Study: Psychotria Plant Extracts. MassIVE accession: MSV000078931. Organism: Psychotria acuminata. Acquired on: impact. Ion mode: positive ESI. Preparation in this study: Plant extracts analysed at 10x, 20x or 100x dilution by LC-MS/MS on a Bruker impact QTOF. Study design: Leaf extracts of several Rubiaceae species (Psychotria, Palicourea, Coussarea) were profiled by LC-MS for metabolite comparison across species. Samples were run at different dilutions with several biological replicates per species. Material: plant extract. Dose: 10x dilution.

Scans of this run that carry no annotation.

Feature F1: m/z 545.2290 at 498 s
mz | 281.127 | 221.107 | 144.084 | 375.104 | 222.113 | 249.098 | 357.085 | 221.027 | 282.129 | 279.113 | 266.107 | 249.131 | 394.105 | 389.113 | 337.078 | 407.126 | 411.126 | 149.998 | 376.128 | 312.072 | 321.998 | 143.082
Relative intensity | 999 | 275 | 148 | 145 | 122 | 102 | 102 | 101 | 101 | 97 | 86 | 82 | 80 | 71 | 69 | 68 | 60 | 57 | 56 | 55 | 55 | 54

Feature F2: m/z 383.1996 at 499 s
mz | 281.129 | 221.107 | 170.094 | 222.104 | 144.082 | 282.135 | 169.077 | 145.084 | 155.074 | 168.079 | 280.118 | 249.106 | 283.127 | 251.116 | 351.166 | 206.087 | 195.090 | 209.926 | 219.096 | 263.087 | 383.201 | 163.018
Relative intensity | 999 | 400 | 349 | 274 | 259 | 211 | 189 | 178 | 167 | 165 | 154 | 151 | 151 | 145 | 136 | 127 | 114 | 110 | 101 | 99 | 99 | 95

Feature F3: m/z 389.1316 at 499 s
mz | 281.128 | 221.105 | 222.114 | 145.089 | 144.082 | 249.100 | 219.090 | 279.109 | 303.099 | 282.132 | 336.077 | 196.023 | 155.970 | 291.133 | 250.046 | 299.055 | 177.026 | 179.065 | 203.071 | 289.092 | 96.027 | 124.917
Relative intensity | 999 | 545 | 225 | 221 | 186 | 182 | 151 | 131 | 109 | 105 | 101 | 99 | 89 | 88 | 84 | 84 | 83 | 83 | 81 | 81 | 79 | 79

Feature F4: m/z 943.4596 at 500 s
mz | 421.211 | 352.178 | 351.168 | 842.397 | 422.222 | 354.167 | 419.199 | 841.391 | 265.100 | 384.188 | 491.233 | 170.933 | 420.198 | 873.370 | 352.169 | 423.214 | 254.129 | 308.140 | 209.082 | 454.199 | 570.719 | 165.049
Relative intensity | 999 | 385 | 241 | 234 | 171 | 157 | 155 | 150 | 146 | 134 | 132 | 127 | 127 | 127 | 125 | 121 | 118 | 118 | 116 | 112 | 112 | 109

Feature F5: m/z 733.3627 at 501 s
mz | 281.128 | 351.170 | 384.207 | 282.132 | 144.081 | 223.120 | 170.095 | 227.122 | 249.139 | 279.109 | 657.346 | 453.660 | 733.359 | 242.922 | 542.246 | 238.091 | 501.681 | 636.220 | 702.348 | 332.094 | 292.150 | 437.203
Relative intensity | 999 | 207 | 195 | 192 | 182 | 158 | 154 | 145 | 131 | 126 | 124 | 120 | 116 | 105 | 103 | 96 | 96 | 96 | 96 | 92 | 90 | 90

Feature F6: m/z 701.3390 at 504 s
mz | 351.171 | 281.128 | 170.097 | 352.173 | 144.082 | 421.212 | 282.127 | 197.109 | 701.334 | 279.111 | 171.101 | 319.144 | 422.216 | 224.131 | 389.186 | 293.166 | 353.177 | 250.088 | 222.094 | 390.184 | 172.107 | 281.178
Relative intensity | 999 | 879 | 478 | 293 | 248 | 240 | 195 | 185 | 168 | 161 | 159 | 105 | 101 | 89 | 84 | 75 | 74 | 54 | 52 | 47 | 47 | 47

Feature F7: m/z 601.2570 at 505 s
mz | 601.253 | 401.184 | 569.228 | 537.196 | 403.159 | 571.223 | 417.172 | 570.228 | 222.113 | 513.202 | 583.242 | 245.100 | 481.172 | 331.147 | 215.932 | 404.167 | 282.130 | 509.206 | 584.242 | 108.845 | 390.150 | 404.049
Relative intensity | 999 | 626 | 442 | 194 | 153 | 136 | 115 | 115 | 107 | 107 | 105 | 104 | 98 | 93 | 92 | 92 | 86 | 85 | 83 | 79 | 77 | 76

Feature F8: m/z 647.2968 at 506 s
mz | 615.265 | 647.291 | 417.170 | 513.197 | 401.184 | 481.177 | 471.765 | 616.271 | 402.185 | 485.187 | 366.156 | 203.054 | 545.198 | 583.217 | 252.137 | 281.130 | 425.719 | 231.103 | 340.155 | 223.118 | 309.060 | 514.216
Relative intensity | 999 | 592 | 282 | 271 | 210 | 181 | 154 | 150 | 127 | 125 | 121 | 113 | 113 | 113 | 109 | 109 | 109 | 107 | 105 | 101 | 101 | 101

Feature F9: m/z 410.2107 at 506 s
mz | 144.082 | 145.085 | 143.071 | 115.055 | 192.088 | 332.120 | 234.150 | 303.127 | 359.106 | 168.074 | 261.067 | 382.137 | 252.099 | 168.096 | 193.069 | 304.103 | 265.083 | 126.041 | 155.062 | 287.088 | 401.924 | 164.074
Relative intensity | 999 | 157 | 154 | 137 | 114 | 110 | 102 | 98 | 96 | 90 | 85 | 74 | 72 | 70 | 68 | 68 | 65 | 64 | 64 | 64 | 64 | 62

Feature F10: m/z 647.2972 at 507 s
mz | 615.265 | 647.292 | 417.176 | 222.112 | 418.170 | 230.079 | 616.279 | 401.185 | 616.265 | 481.213 | 482.174 | 243.127 | 193.044 | 222.141 | 351.662 | 438.949 | 154.084 | 244.096 | 276.094 | 291.211 | 244.104 | 481.165
Relative intensity | 999 | 825 | 462 | 253 | 253 | 249 | 249 | 242 | 209 | 170 | 165 | 156 | 146 | 144 | 142 | 139 | 137 | 135 | 130 | 130 | 128 | 128

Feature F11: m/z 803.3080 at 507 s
mz | 144.081 | 803.302 | 249.137 | 145.086 | 673.237 | 350.158 | 250.141 | 351.164 | 349.155 | 322.169 | 323.076 | 323.168 | 161.024 | 674.243 | 305.069 | 335.133 | 143.075 | 336.086 | 117.067 | 497.171 | 479.155 | 512.187
Relative intensity | 999 | 227 | 216 | 203 | 120 | 102 | 93 | 87 | 79 | 77 | 57 | 55 | 54 | 51 | 47 | 47 | 43 | 42 | 41 | 41 | 39 | 37

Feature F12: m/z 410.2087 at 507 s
mz | 144.080 | 155.062 | 145.088 | 143.068 | 183.088 | 171.089 | 145.062 | 161.990 | 220.111 | 313.087 | 235.095 | 117.835 | 214.076 | 226.077 | 261.092 | 125.920 | 260.106 | 129.062 | 137.055 | 199.085 | 356.133 | 139.045
Relative intensity | 999 | 254 | 205 | 136 | 136 | 113 | 103 | 99 | 99 | 99 | 96 | 92 | 92 | 92 | 92 | 90 | 90 | 89 | 89 | 89 | 89 | 87

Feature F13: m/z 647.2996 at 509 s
mz | 417.178 | 615.267 | 647.293 | 222.112 | 244.095 | 513.197 | 418.182 | 616.267 | 154.086 | 481.175 | 514.192 | 617.281 | 403.165 | 223.116 | 419.187 | 583.239 | 401.194 | 158.096 | 196.070 | 144.080 | 287.136 | 331.144
Relative intensity | 999 | 683 | 653 | 401 | 270 | 249 | 238 | 236 | 211 | 163 | 153 | 126 | 94 | 87 | 80 | 78 | 73 | 72 | 71 | 63 | 61 | 60

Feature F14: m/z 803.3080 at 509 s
mz | 144.081 | 249.139 | 803.303 | 673.238 | 350.161 | 145.085 | 479.150 | 213.053 | 351.161 | 161.023 | 109.029 | 323.075 | 143.073 | 530.149 | 133.033 | 282.130 | 128.044 | 318.129 | 368.112 | 250.139 | 349.159 | 674.243
Relative intensity | 999 | 216 | 215 | 206 | 161 | 128 | 127 | 125 | 125 | 107 | 103 | 102 | 100 | 92 | 87 | 82 | 80 | 80 | 80 | 77 | 76 | 64

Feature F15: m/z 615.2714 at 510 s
mz | 615.266 | 401.181 | 417.176 | 222.111 | 154.084 | 244.099 | 583.241 | 402.191 | 481.188 | 181.082 | 447.202 | 513.209 | 277.109 | 482.222 | 180.897 | 398.825 | 245.100 | 251.119 | 482.179 | 249.137 | 491.308 | 274.078
Relative intensity | 999 | 541 | 485 | 444 | 272 | 258 | 209 | 195 | 168 | 150 | 139 | 135 | 133 | 129 | 127 | 117 | 111 | 111 | 110 | 107 | 107 | 104

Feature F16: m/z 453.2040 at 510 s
mz | 144.082 | 170.097 | 145.085 | 197.106 | 351.171 | 115.057 | 110.090 | 143.082 | 169.060 | 310.127 | 124.049 | 280.138 | 352.150 | 242.119 | 136.043 | 208.095 | 155.082 | 152.065 | 190.918 | 325.155 | 263.090 | 294.109
Relative intensity | 999 | 200 | 140 | 117 | 113 | 103 | 88 | 88 | 86 | 86 | 80 | 80 | 80 | 79 | 76 | 72 | 71 | 69 | 69 | 69 | 68 | 68

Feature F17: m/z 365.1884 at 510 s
mz | 281.127 | 221.108 | 222.112 | 144.082 | 282.124 | 167.076 | 180.083 | 249.097 | 207.088 | 221.039 | 128.055 | 169.011 | 137.048 | 193.078 | 170.091 | 169.077 | 194.087 | 222.034 | 129.066 | 204.085 | 206.083 | 251.081
Relative intensity | 999 | 733 | 255 | 225 | 154 | 108 | 102 | 77 | 63 | 62 | 61 | 61 | 60 | 59 | 58 | 57 | 57 | 56 | 54 | 54 | 54 | 54

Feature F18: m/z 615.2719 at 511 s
mz | 401.182 | 615.266 | 402.188 | 417.176 | 222.112 | 481.210 | 154.087 | 231.082 | 403.159 | 230.080 | 223.118 | 418.188 | 583.258 | 523.229 | 164.069 | 245.099 | 331.148 | 483.216 | 393.145 | 491.222 | 244.089 | 281.129
Relative intensity | 999 | 949 | 375 | 284 | 220 | 214 | 192 | 148 | 137 | 135 | 116 | 116 | 99 | 88 | 85 | 81 | 78 | 75 | 71 | 70 | 65 | 65

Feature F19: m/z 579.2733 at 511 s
mz | 222.112 | 154.086 | 352.156 | 529.235 | 208.097 | 354.172 | 139.040 | 353.157 | 322.150 | 250.085 | 370.167 | 155.090 | 190.083 | 530.229 | 156.077 | 223.120 | 240.125 | 179.071 | 238.076 | 265.148 | 371.149 | 224.103
Relative intensity | 999 | 706 | 543 | 415 | 334 | 275 | 260 | 220 | 214 | 212 | 210 | 189 | 179 | 177 | 175 | 171 | 171 | 169 | 169 | 169 | 169 | 163

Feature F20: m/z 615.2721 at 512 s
mz | 615.269 | 401.181 | 481.213 | 417.179 | 222.115 | 402.190 | 583.235 | 154.084 | 403.183 | 545.237 | 232.090 | 513.191 | 352.153 | 551.216 | 404.174 | 281.130 | 307.054 | 545.208 | 523.237 | 482.206 | 602.057 | 253.098
Relative intensity | 999 | 946 | 377 | 350 | 338 | 292 | 219 | 145 | 142 | 139 | 135 | 129 | 119 | 116 | 114 | 104 | 92 | 92 | 90 | 86 | 86 | 85

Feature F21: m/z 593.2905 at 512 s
mz | 154.087 | 222.114 | 170.093 | 352.156 | 190.086 | 530.236 | 353.155 | 320.126 | 529.246 | 274.122 | 321.135 | 194.081 | 165.053 | 209.082 | 208.117 | 252.137 | 155.088 | 162.091 | 334.129 | 292.129 | 163.095 | 273.117
Relative intensity | 999 | 809 | 513 | 433 | 306 | 223 | 182 | 176 | 176 | 158 | 158 | 155 | 148 | 143 | 142 | 140 | 137 | 135 | 133 | 130 | 125 | 124

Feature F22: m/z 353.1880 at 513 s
mz | 281.128 | 221.108 | 282.131 | 279.109 | 249.103 | 222.112 | 194.101 | 265.089 | 208.100 | 144.083 | 130.071 | 250.113 | 192.086 | 168.081 | 204.081 | 170.094 | 194.078 | 267.101 | 154.063 | 153.069 | 129.109 | 226.079
Relative intensity | 999 | 624 | 117 | 110 | 96 | 89 | 72 | 69 | 65 | 60 | 58 | 56 | 52 | 47 | 45 | 41 | 41 | 40 | 39 | 36 | 35 | 35

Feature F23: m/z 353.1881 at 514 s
mz | 281.128 | 221.107 | 282.131 | 249.100 | 168.083 | 144.084 | 206.083 | 222.111 | 170.096 | 180.079 | 265.096 | 279.110 | 130.065 | 155.071 | 252.115 | 181.077 | 250.110 | 192.076 | 142.066 | 264.095 | 208.093 | 154.064
Relative intensity | 999 | 773 | 249 | 223 | 165 | 153 | 147 | 128 | 104 | 88 | 86 | 83 | 64 | 57 | 57 | 55 | 55 | 52 | 50 | 50 | 49 | 48

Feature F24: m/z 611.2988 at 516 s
mz | 401.181 | 403.164 | 417.180 | 222.110 | 481.210 | 254.143 | 211.100 | 255.221 | 111.088 | 142.084 | 163.081 | 238.105 | 244.093 | 144.074 | 347.691 | 154.088 | 183.085 | 352.160 | 392.140 | 541.287 | 223.112 | 237.134
Relative intensity | 999 | 569 | 494 | 408 | 374 | 359 | 307 | 221 | 213 | 213 | 213 | 213 | 206 | 198 | 198 | 191 | 191 | 191 | 191 | 191 | 187 | 187

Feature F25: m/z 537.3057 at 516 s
mz | 537.305 | 203.058 | 184.067 | 352.163 | 127.039 | 188.041 | 246.106 | 182.074 | 358.145 | 105.034 | 132.077 | 145.091 | 303.113 | 162.990 | 221.083 | 131.013 | 313.132 | 517.549 | 168.062 | 170.094 | 221.107 | 224.917
Relative intensity | 999 | 113 | 81 | 80 | 77 | 73 | 73 | 72 | 72 | 71 | 68 | 68 | 68 | 67 | 67 | 65 | 63 | 61 | 60 | 60 | 60 | 60

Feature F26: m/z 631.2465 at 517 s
mz | 629.245 | 598.208 | 281.131 | 602.248 | 295.154 | 495.164 | 209.116 | 395.960 | 100.008 | 407.256 | 600.233 | 127.111 | 332.363 | 101.071 | 333.169 | 584.211 | 208.094 | 315.213 | 217.047 | 220.935 | 223.106 | 222.109
Relative intensity | 999 | 222 | 183 | 183 | 176 | 176 | 173 | 173 | 166 | 163 | 163 | 160 | 160 | 153 | 153 | 153 | 150 | 140 | 137 | 137 | 137 | 134

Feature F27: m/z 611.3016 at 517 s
mz | 401.186 | 222.112 | 154.087 | 523.224 | 179.070 | 417.178 | 244.097 | 481.204 | 555.245 | 583.239 | 421.815 | 383.089 | 401.245 | 477.527 | 194.124 | 170.076 | 253.884 | 196.115 | 331.163 | 402.184 | 211.096 | 350.093
Relative intensity | 999 | 647 | 574 | 467 | 444 | 384 | 375 | 361 | 342 | 310 | 291 | 287 | 282 | 282 | 264 | 250 | 250 | 245 | 245 | 240 | 236 | 236

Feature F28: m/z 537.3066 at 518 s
mz | 537.304 | 156.039 | 191.111 | 278.153 | 246.787 | 277.135 | 535.266 | 120.862 | 144.084 | 194.094 | 427.705 | 171.121 | 249.141 | 285.133 | 334.088 | 357.272 | 369.170 | 302.967 | 133.097 | 194.937 | 266.104 | 367.055
Relative intensity | 999 | 54 | 53 | 52 | 50 | 47 | 46 | 45 | 45 | 45 | 45 | 45 | 42 | 42 | 42 | 42 | 42 | 41 | 40 | 40 | 40 | 39

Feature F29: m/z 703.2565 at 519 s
mz | 144.082 | 249.138 | 335.133 | 349.156 | 170.097 | 350.155 | 279.111 | 145.084 | 322.165 | 321.159 | 135.074 | 250.142 | 281.131 | 318.134 | 307.138 | 291.147 | 479.162 | 171.097 | 223.113 | 336.087 | 173.026 | 701.330
Relative intensity | 999 | 336 | 194 | 194 | 182 | 181 | 174 | 141 | 131 | 123 | 112 | 107 | 96 | 90 | 89 | 87 | 86 | 85 | 85 | 85 | 83 | 76

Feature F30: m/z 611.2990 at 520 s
mz | 417.176 | 222.115 | 401.179 | 154.089 | 179.067 | 104.107 | 211.097 | 244.093 | 551.223 | 102.959 | 148.038 | 230.074 | 417.070 | 583.244 | 271.062 | 604.624 | 165.062 | 584.259 | 231.090 | 545.226 | 209.088 | 170.100
Relative intensity | 999 | 811 | 673 | 463 | 263 | 247 | 241 | 213 | 213 | 194 | 188 | 188 | 182 | 182 | 175 | 172 | 169 | 169 | 166 | 166 | 163 | 160

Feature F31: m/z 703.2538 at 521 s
mz | 144.081 | 350.163 | 249.138 | 145.084 | 321.158 | 247.119 | 250.141 | 235.113 | 333.165 | 335.199 | 479.155 | 615.276 | 317.120 | 305.230 | 701.326 | 216.101 | 196.101 | 335.137 | 259.731 | 389.150 | 137.059 | 322.168
Relative intensity | 999 | 327 | 291 | 170 | 161 | 117 | 115 | 114 | 108 | 103 | 100 | 97 | 95 | 89 | 84 | 82 | 80 | 80 | 77 | 77 | 73 | 73

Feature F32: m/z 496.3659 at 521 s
mz | 196.098 | 496.360 | 166.085 | 164.071 | 197.097 | 166.053 | 122.980 | 136.078 | 121.107 | 165.079 | 433.052 | 145.180 | 465.354 | 347.131 | 130.067 | 380.246 | 106.029 | 97.031 | 120.084 | 192.061 | 402.171 | 198.099
Relative intensity | 999 | 473 | 400 | 272 | 190 | 158 | 120 | 116 | 109 | 107 | 107 | 105 | 105 | 103 | 101 | 101 | 96 | 94 | 94 | 94 | 94 | 92

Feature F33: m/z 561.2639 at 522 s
mz | 352.154 | 139.040 | 154.087 | 222.113 | 529.233 | 354.170 | 353.159 | 322.142 | 530.236 | 320.126 | 250.086 | 169.091 | 144.082 | 155.093 | 355.171 | 224.111 | 282.114 | 156.080 | 194.082 | 170.096 | 165.056 | 248.111
Relative intensity | 999 | 972 | 855 | 714 | 506 | 443 | 254 | 233 | 202 | 197 | 184 | 177 | 149 | 138 | 136 | 132 | 131 | 128 | 117 | 106 | 105 | 102

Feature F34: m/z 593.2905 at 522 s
mz | 154.087 | 222.113 | 352.154 | 139.039 | 529.236 | 223.114 | 530.238 | 152.071 | 353.157 | 274.123 | 384.182 | 190.086 | 320.128 | 178.089 | 241.107 | 354.172 | 170.095 | 302.121 | 140.040 | 162.093 | 209.078 | 156.081
Relative intensity | 999 | 823 | 398 | 305 | 161 | 158 | 113 | 109 | 99 | 68 | 65 | 61 | 56 | 54 | 53 | 53 | 51 | 47 | 42 | 40 | 38 | 36

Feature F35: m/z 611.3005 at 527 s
mz | 417.179 | 154.084 | 401.186 | 513.204 | 418.180 | 481.176 | 222.111 | 244.091 | 230.078 | 144.079 | 583.240 | 232.095 | 211.100 | 334.264 | 156.080 | 179.069 | 140.072 | 210.091 | 155.074 | 247.128 | 151.073 | 168.083
Relative intensity | 999 | 476 | 342 | 297 | 265 | 263 | 231 | 231 | 191 | 189 | 185 | 165 | 135 | 133 | 123 | 121 | 111 | 109 | 107 | 105 | 103 | 103

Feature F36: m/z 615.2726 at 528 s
mz | 417.179 | 615.266 | 222.111 | 401.184 | 244.092 | 513.198 | 154.087 | 418.183 | 403.160 | 402.188 | 158.098 | 584.240 | 230.077 | 482.181 | 352.156 | 481.173 | 583.237 | 245.097 | 545.221 | 546.228 | 152.070 | 419.183
Relative intensity | 999 | 817 | 681 | 387 | 338 | 262 | 258 | 220 | 151 | 132 | 130 | 96 | 86 | 85 | 82 | 81 | 80 | 76 | 72 | 72 | 66 | 65

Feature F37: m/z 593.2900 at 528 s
mz | 222.114 | 139.040 | 154.086 | 352.157 | 223.117 | 530.232 | 384.179 | 170.095 | 156.079 | 354.167 | 353.163 | 292.130 | 180.071 | 320.130 | 529.224 | 167.073 | 282.109 | 252.095 | 232.114 | 252.071 | 274.118 | 265.151
Relative intensity | 999 | 304 | 257 | 206 | 177 | 167 | 151 | 143 | 139 | 137 | 130 | 127 | 124 | 121 | 112 | 107 | 106 | 101 | 100 | 97 | 94 | 92

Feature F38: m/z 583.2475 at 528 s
mz | 401.187 | 402.187 | 261.070 | 263.223 | 267.093 | 182.091 | 208.090 | 262.107 | 517.197 | 260.072 | 347.098 | 476.959 | 536.271 | 229.815 | 383.276 | 194.099 | 283.145 | 309.166 | 165.070 | 170.099 | 388.186 | 404.206
Relative intensity | 999 | 382 | 86 | 86 | 86 | 69 | 69 | 69 | 69 | 67 | 66 | 66 | 66 | 65 | 64 | 62 | 62 | 62 | 58 | 58 | 58 | 58

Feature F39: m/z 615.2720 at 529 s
mz | 417.177 | 615.269 | 401.184 | 222.112 | 244.095 | 418.185 | 583.239 | 402.186 | 154.087 | 584.244 | 331.143 | 481.185 | 245.101 | 514.203 | 363.170 | 453.218 | 403.166 | 152.073 | 419.178 | 513.196 | 223.120 | 545.235
Relative intensity | 999 | 926 | 631 | 471 | 393 | 382 | 364 | 276 | 241 | 193 | 168 | 160 | 140 | 136 | 128 | 128 | 126 | 119 | 119 | 111 | 108 | 90

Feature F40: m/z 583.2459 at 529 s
mz | 401.184 | 402.184 | 583.239 | 485.187 | 262.868 | 135.077 | 232.092 | 388.174 | 247.065 | 407.835 | 481.172 | 309.158 | 139.042 | 224.956 | 205.054 | 322.875 | 395.149 | 581.364 | 133.063 | 324.132 | 427.220 | 513.201
Relative intensity | 999 | 392 | 205 | 67 | 62 | 60 | 59 | 55 | 50 | 49 | 48 | 46 | 44 | 44 | 44 | 44 | 44 | 44 | 43 | 43 | 43 | 43

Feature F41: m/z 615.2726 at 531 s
mz | 417.179 | 615.267 | 222.113 | 418.181 | 154.086 | 401.182 | 244.094 | 513.200 | 583.241 | 514.203 | 245.098 | 403.166 | 481.172 | 419.181 | 223.117 | 545.230 | 230.079 | 402.186 | 331.147 | 585.247 | 231.083 | 482.165
Relative intensity | 999 | 978 | 552 | 324 | 260 | 228 | 204 | 188 | 120 | 120 | 111 | 107 | 105 | 102 | 94 | 84 | 59 | 58 | 53 | 46 | 43 | 41

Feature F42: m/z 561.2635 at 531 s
mz | 352.154 | 154.087 | 222.111 | 139.039 | 529.234 | 353.156 | 354.167 | 250.084 | 169.089 | 530.233 | 320.127 | 180.082 | 156.081 | 274.122 | 282.112 | 276.107 | 127.075 | 155.087 | 140.040 | 182.093 | 322.142 | 152.070
Relative intensity | 999 | 575 | 491 | 469 | 431 | 244 | 180 | 173 | 173 | 172 | 161 | 136 | 126 | 110 | 109 | 108 | 106 | 92 | 91 | 80 | 79 | 76

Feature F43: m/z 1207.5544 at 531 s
mz | 615.267 | 616.271 | 417.179 | 617.271 | 401.182 | 513.204 | 545.225 | 583.242 | 418.181 | 222.111
Relative intensity | 999 | 369 | 181 | 105 | 50 | 49 | 44 | 38 | 27 | 27

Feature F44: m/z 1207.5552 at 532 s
mz | 615.266 | 616.270 | 417.178 | 617.276 | 418.180 | 513.199 | 222.112 | 401.183 | 583.237 | 618.270 | 244.097 | 545.227
Relative intensity | 999 | 369 | 186 | 114 | 55 | 47 | 31 | 28 | 26 | 24 | 21 | 21

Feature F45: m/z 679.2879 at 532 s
mz | 679.285 | 615.262 | 481.183 | 417.165 | 252.102 | 281.125 | 577.206 | 578.212 | 284.130 | 513.195 | 403.121 | 497.159 | 163.099 | 320.115 | 345.897 | 223.118 | 278.106 | 236.029 | 280.068 | 447.101 | 371.062 | 436.151
Relative intensity | 999 | 458 | 274 | 237 | 205 | 205 | 205 | 184 | 174 | 174 | 168 | 165 | 162 | 162 | 159 | 149 | 149 | 146 | 146 | 146 | 143 | 143

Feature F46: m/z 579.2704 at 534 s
mz | 401.181 | 208.100 | 240.124 | 222.115 | 481.202 | 211.100 | 577.383 | 475.191 | 341.180 | 198.817 | 134.109 | 151.039 | 308.150 | 133.033 | 154.092 | 249.131 | 320.120 | 182.099 | 180.079 | 396.413 | 209.226 | 264.089
Relative intensity | 999 | 559 | 177 | 170 | 155 | 153 | 151 | 149 | 140 | 125 | 118 | 116 | 116 | 111 | 111 | 111 | 111 | 109 | 107 | 107 | 105 | 103

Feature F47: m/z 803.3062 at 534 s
mz | 350.161 | 144.080 | 349.153 | 321.160 | 322.170 | 249.139 | 803.308 | 170.099 | 250.144 | 351.167 | 335.140 | 288.133 | 244.087 | 290.143 | 333.155 | 675.256 | 673.235 | 299.165 | 318.120 | 368.114 | 306.133 | 172.104
Relative intensity | 999 | 714 | 568 | 531 | 524 | 516 | 383 | 309 | 290 | 255 | 205 | 192 | 165 | 163 | 152 | 139 | 137 | 133 | 133 | 133 | 131 | 128

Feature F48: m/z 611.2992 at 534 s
mz | 417.177 | 222.113 | 583.244 | 154.087 | 403.163 | 244.094 | 418.188 | 513.199 | 211.112 | 363.171 | 401.176 | 232.089 | 545.229 | 181.838 | 105.066 | 230.078 | 276.089 | 390.810 | 245.111 | 295.155 | 182.089 | 190.089
Relative intensity | 999 | 524 | 215 | 210 | 190 | 174 | 138 | 134 | 131 | 115 | 108 | 104 | 89 | 80 | 75 | 72 | 72 | 72 | 70 | 70 | 69 | 69

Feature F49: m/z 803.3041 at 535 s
mz | 349.155 | 249.138 | 350.161 | 144.081 | 322.162 | 250.143 | 351.169 | 803.306 | 170.096 | 321.154 | 319.154 | 318.131 | 107.075 | 263.158 | 673.245 | 323.102 | 117.072 | 133.027 | 145.086 | 511.187 | 303.119 | 291.151
Relative intensity | 999 | 960 | 953 | 854 | 745 | 427 | 343 | 332 | 324 | 264 | 227 | 219 | 208 | 204 | 194 | 165 | 161 | 161 | 155 | 149 | 147 | 140

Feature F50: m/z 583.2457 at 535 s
mz | 401.184 | 402.192 | 476.191 | 171.032 | 173.084 | 249.138 | 140.039 | 354.153 | 246.168 | 331.322 | 347.180 | 358.692 | 514.935 | 519.328 | 139.040 | 244.100 | 315.203 | 360.122 | 379.991 | 477.736 | 513.320 | 551.207
Relative intensity | 999 | 202 | 86 | 82 | 77 | 74 | 72 | 71 | 69 | 68 | 68 | 66 | 66 | 66 | 65 | 65 | 65 | 63 | 63 | 63 | 63 | 63

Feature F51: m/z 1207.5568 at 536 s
mz | 615.266 | 616.271 | 417.179 | 617.273 | 418.181 | 513.201 | 583.240 | 545.223 | 244.093 | 514.204 | 222.113 | 546.228 | 363.167 | 618.276
Relative intensity | 999 | 379 | 348 | 126 | 121 | 42 | 40 | 40 | 27 | 27 | 26 | 23 | 21 | 20

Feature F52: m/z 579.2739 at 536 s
mz | 139.040 | 475.186 | 368.150 | 336.123 | 547.239 | 186.093 | 154.087 | 401.185 | 338.136 | 183.066 | 507.217 | 125.023 | 140.076 | 369.148 | 208.102 | 515.209 | 266.085 | 548.259 | 320.117 | 371.165 | 153.075 | 257.091
Relative intensity | 999 | 508 | 289 | 262 | 252 | 250 | 233 | 233 | 219 | 203 | 201 | 199 | 195 | 162 | 152 | 150 | 147 | 147 | 143 | 139 | 119 | 115

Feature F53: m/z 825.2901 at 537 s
mz | 475.122 | 447.126 | 448.129 | 477.148 | 476.124 | 825.281 | 646.761 | 371.133 | 141.056 | 527.019 | 418.201 | 165.052 | 354.194 | 615.276 | 247.131 | 309.876 | 678.103 | 319.041 | 341.286 | 606.157 | 158.965 | 344.980
Relative intensity | 999 | 613 | 234 | 175 | 143 | 128 | 110 | 108 | 100 | 97 | 93 | 91 | 91 | 91 | 87 | 87 | 87 | 85 | 82 | 82 | 80 | 78

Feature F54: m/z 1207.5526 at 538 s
mz | 615.268 | 616.270 | 417.178 | 617.271 | 418.183 | 583.245 | 513.199 | 222.116 | 545.232 | 244.098 | 584.241 | 618.273 | 585.254 | 514.206 | 404.158 | 613.752 | 401.176 | 617.005 | 403.161 | 350.163 | 245.104 | 481.173
Relative intensity | 999 | 334 | 329 | 108 | 94 | 77 | 71 | 68 | 53 | 52 | 45 | 38 | 34 | 29 | 28 | 28 | 28 | 28 | 24 | 22 | 22 | 22

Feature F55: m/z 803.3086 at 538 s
mz | 249.138 | 144.082 | 349.150 | 803.302 | 350.164 | 321.161 | 170.096 | 322.168 | 351.167 | 263.157 | 145.082 | 289.132 | 323.077 | 307.137 | 250.144 | 323.169 | 143.073 | 289.094 | 262.149 | 318.137 | 335.139 | 336.086
Relative intensity | 999 | 985 | 968 | 857 | 845 | 607 | 468 | 365 | 304 | 256 | 235 | 211 | 195 | 192 | 187 | 187 | 185 | 185 | 183 | 183 | 183 | 178

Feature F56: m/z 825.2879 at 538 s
mz | 475.121 | 447.126 | 476.122 | 477.141 | 448.126 | 825.289 | 478.139 | 222.106 | 317.069 | 327.936 | 349.168 | 240.132 | 281.970 | 226.880 | 337.177 | 202.125 | 418.677 | 628.209 | 219.096 | 278.708 | 474.518 | 474.549
Relative intensity | 999 | 705 | 236 | 168 | 153 | 107 | 64 | 61 | 60 | 60 | 60 | 59 | 58 | 56 | 56 | 53 | 52 | 52 | 50 | 50 | 49 | 49

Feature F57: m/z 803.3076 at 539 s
mz | 144.081 | 350.164 | 349.155 | 803.301 | 249.139 | 351.169 | 322.167 | 236.129 | 335.143 | 307.142 | 321.161 | 145.084 | 263.155 | 479.155 | 292.153 | 673.229 | 223.113 | 250.141 | 170.101 | 336.088 | 213.057 | 161.023
Relative intensity | 999 | 713 | 620 | 585 | 515 | 341 | 259 | 184 | 157 | 155 | 142 | 132 | 127 | 121 | 114 | 113 | 110 | 106 | 105 | 103 | 100 | 95

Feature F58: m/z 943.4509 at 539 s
mz | 351.170 | 283.117 | 352.176 | 197.107 | 282.111 | 319.145 | 154.092 | 293.328 | 353.174 | 350.909 | 789.311 | 307.142 | 351.055 | 250.091 | 413.230 | 602.259 | 138.000 | 209.105 | 328.099 | 129.995 | 441.196 | 617.270
Relative intensity | 999 | 139 | 136 | 131 | 121 | 88 | 82 | 78 | 74 | 72 | 68 | 67 | 67 | 63 | 63 | 63 | 61 | 61 | 61 | 60 | 60 | 60

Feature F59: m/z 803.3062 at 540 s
mz | 144.081 | 350.161 | 249.138 | 349.155 | 321.162 | 322.165 | 479.157 | 335.137 | 351.164 | 145.083 | 250.143 | 206.080 | 323.165 | 803.299 | 317.127 | 318.129 | 219.091 | 304.123 | 171.091 | 223.123 | 221.109 | 216.105
Relative intensity | 999 | 369 | 330 | 285 | 178 | 172 | 171 | 139 | 130 | 123 | 103 | 96 | 93 | 86 | 74 | 73 | 65 | 62 | 60 | 60 | 58 | 57

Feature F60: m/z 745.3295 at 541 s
mz | 395.160 | 396.162 | 214.087 | 154.063 | 351.165 | 241.094 | 242.102 | 168.080 | 272.108 | 397.153 | 252.093 | 363.136 | 188.071 | 167.076 | 352.161 | 294.099 | 397.167 | 250.085 | 395.980 | 130.062 | 169.083 | 261.102
Relative intensity | 999 | 353 | 150 | 133 | 118 | 112 | 97 | 82 | 73 | 61 | 59 | 55 | 54 | 50 | 50 | 45 | 45 | 44 | 44 | 43 | 43 | 42
